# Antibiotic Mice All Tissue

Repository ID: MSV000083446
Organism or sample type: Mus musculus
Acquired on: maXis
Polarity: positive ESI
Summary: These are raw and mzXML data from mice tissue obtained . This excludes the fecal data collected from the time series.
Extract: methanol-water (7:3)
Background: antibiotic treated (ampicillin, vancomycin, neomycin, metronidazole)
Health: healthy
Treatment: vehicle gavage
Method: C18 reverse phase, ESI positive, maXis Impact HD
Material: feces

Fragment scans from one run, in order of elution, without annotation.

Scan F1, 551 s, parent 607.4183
m/z,int [%]
467.3752,6
396.1760,6
307.2251,7
271.1698,6
243.1369,6
238.1689,6
229.1541,6
178.0562,17
177.0556,100
177.0266,8
161.0818,6
146.0335,8
145.0288,16
142.9409,8
117.0331,6
95.0865,7
93.0671,6

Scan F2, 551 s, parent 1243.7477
m/z,int [%]
827.2549,4
383.3667,6
368.1489,6
367.1439,28
366.1393,100
204.0858,39
186.0789,5
168.0679,5
138.0542,7

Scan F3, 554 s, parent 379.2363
m/z,int [%]
321.1741,8
308.1519,20
308.1138,6
292.1356,4
291.1512,6
265.1043,5
263.0725,5
252.0835,16
251.0816,100
250.9665,4
239.0835,4
236.0807,5
184.0891,4

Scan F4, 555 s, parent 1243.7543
m/z,int [%]
367.1447,20
366.1394,100
204.0878,24
186.0787,10

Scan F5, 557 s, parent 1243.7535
m/z,int [%]
367.1410,12
366.1399,100
205.0958,4
204.0865,16
186.0744,6

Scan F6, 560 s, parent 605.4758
m/z,int [%]
605.4725,100
433.3328,1
333.1893,1
332.1599,1
322.2404,6
321.2395,19
309.1134,2
308.2244,10
307.2231,34
307.1754,2
253.2072,1
218.1960,3
203.1445,1
177.1610,2
147.1161,2
137.0994,1
109.0988,2
95.0834,1

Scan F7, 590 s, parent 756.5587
m/z,int [%]
756.5636,100
616.0874,4
474.2746,3
426.1746,2
424.2245,3
381.2385,3
351.2503,3
306.2817,7
233.1434,3
233.1169,3
201.1864,3
184.0711,20
135.1154,3
133.0696,3
129.0934,3
126.0203,4
85.0613,4

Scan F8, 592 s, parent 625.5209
m/z,int [%]
623.0363,27
622.0331,100
558.0246,5
540.0038,16
495.1913,5
477.9853,6
457.9818,5
455.9859,8
393.9674,9
291.2263,5
277.2261,8
263.2328,6
177.1250,9
157.1239,6
145.1025,6
109.1003,7
81.0639,5
80.0586,6

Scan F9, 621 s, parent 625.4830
m/z,int [%]
623.4597,6
623.0289,23
622.4532,4
622.0334,100
539.9963,9
415.9690,7
355.0653,5
351.9677,5
266.9253,4
235.0618,5
218.9511,5
209.1223,5
204.9762,5
183.1409,4
125.0984,7
111.0798,5

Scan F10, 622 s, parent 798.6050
m/z,int [%]
564.3721,11
505.3373,12
465.3488,11
407.2932,10
291.2127,23
273.1971,13
251.1810,12
233.1736,100
215.1664,15
199.0930,11
192.1626,11
175.1330,83
159.1364,10
157.1211,46
133.0862,9
117.0928,51
115.0679,10
97.0628,10

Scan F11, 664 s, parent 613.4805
m/z,int [%]
613.4783,100
503.3404,4
389.2533,4
386.1648,4
239.1175,5
205.1957,4
87.0441,5

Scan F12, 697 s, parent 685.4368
m/z,int [%]
685.4423,100
619.4682,4
571.0288,6
216.9220,6
184.0802,5

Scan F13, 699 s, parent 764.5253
m/z,int [%]
664.4622,4
641.6643,3
641.5045,4
640.5051,43
640.3997,4
639.4952,100
639.4265,9
563.3851,5
505.3334,4
447.2966,6
438.2893,4
389.2471,5
233.1689,5
175.1366,8
117.0901,5
102.0707,4
101.0691,24
87.0326,4

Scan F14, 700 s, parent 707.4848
m/z,int [%]
663.4743,3
641.5027,11
640.4990,34
639.4992,100
551.3265,5
359.2558,5
337.2770,4

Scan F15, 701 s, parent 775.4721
m/z,int [%]
641.5009,11
640.5028,76
640.4430,13
639.4974,100
639.4247,9
359.2509,13
332.1606,6
159.1348,8
133.0960,5
111.0923,6
90.9732,5

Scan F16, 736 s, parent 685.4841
m/z,int [%]
679.4736,51
621.4274,45
615.4958,57
563.3795,60
447.2946,77
438.2892,58
409.2673,51
389.2510,71
380.2492,42
273.1836,54
267.1802,34
244.1659,46
233.1761,57
215.1460,42
186.1257,100
175.1334,61
157.1023,43
117.0911,50

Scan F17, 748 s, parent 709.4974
m/z,int [%]
643.5106,12
642.5202,42
641.5083,100
641.4299,4
339.2806,4
268.9612,4
219.1187,4
100.1081,3

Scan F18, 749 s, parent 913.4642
m/z,int [%]
642.5225,6
641.5286,6
297.1512,7
294.9395,26
291.9034,5
227.9651,7
226.9525,100
226.9191,7
226.8944,6
158.9650,28
90.9755,5

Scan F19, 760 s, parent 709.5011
m/z,int [%]
706.4644,4
644.5334,6
643.5109,8
642.5125,48
641.5158,100
641.4430,15
545.0379,3
525.2837,3
496.3157,4
418.2637,4
397.0221,3
365.9488,4
302.2097,6
284.9055,3
226.9494,8
135.1130,3

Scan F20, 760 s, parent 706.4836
m/z,int [%]
706.4901,8
642.5206,27
641.5125,100
621.4156,6
563.3671,9
447.3110,9
438.2730,5
407.7641,7
302.2142,8
255.1499,6
247.8283,6
235.1601,7
233.1757,9
215.1435,5
175.1340,11
117.0921,6
115.0742,10
99.0802,6

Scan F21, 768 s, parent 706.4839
m/z,int [%]
706.4888,100
679.4705,13
641.5078,26
621.4243,18
505.3415,27
496.8286,14
467.3148,34
447.2943,25
438.7898,15
438.2920,18
409.2672,26
389.2498,14
273.1889,23
233.1746,21
226.9546,14
186.1247,28
175.1346,19
99.0802,20

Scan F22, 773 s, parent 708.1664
m/z,int [%]
706.4874,100
706.1470,84
679.4642,20
641.5117,14
621.4103,20
505.3340,14
447.2962,16
438.7860,11
438.2880,14
409.2642,14
389.2552,22
380.2535,14
286.8604,11
247.8255,14
215.1461,28
197.1185,12
186.1224,15
157.1237,11

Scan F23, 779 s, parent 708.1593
m/z,int [%]
706.4861,100
706.1487,98
679.4578,8
563.3821,6
468.3098,6
447.3000,8
438.7830,9
409.7711,8
389.2577,12
351.7317,6
313.1953,7
273.1878,7
267.1790,9
247.8305,9
244.1660,8
215.1421,10
186.1234,22
175.1319,10

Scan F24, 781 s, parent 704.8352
m/z,int [%]
621.4208,52
563.3817,52
505.3362,65
496.3267,43
467.3103,82
447.2930,49
438.2932,81
409.7667,43
409.2678,71
380.2473,100
351.2234,47
302.2089,58
244.1652,81
233.1730,45
215.1472,71
186.1251,95
175.1329,54
157.1051,61

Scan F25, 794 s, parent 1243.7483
m/z,int [%]
1226.7588,9
909.8924,6
536.5005,5
528.1995,6
384.1465,6
367.1400,19
367.1084,8
366.1396,100
206.0882,5
204.0862,27
186.0745,7
168.0684,6
125.9801,6
103.0736,5

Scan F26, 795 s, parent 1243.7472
m/z,int [%]
502.6831,4
367.1399,24
366.1393,100
366.0640,4
205.0918,4
204.0852,33
186.0773,11
162.9106,6
126.0562,3
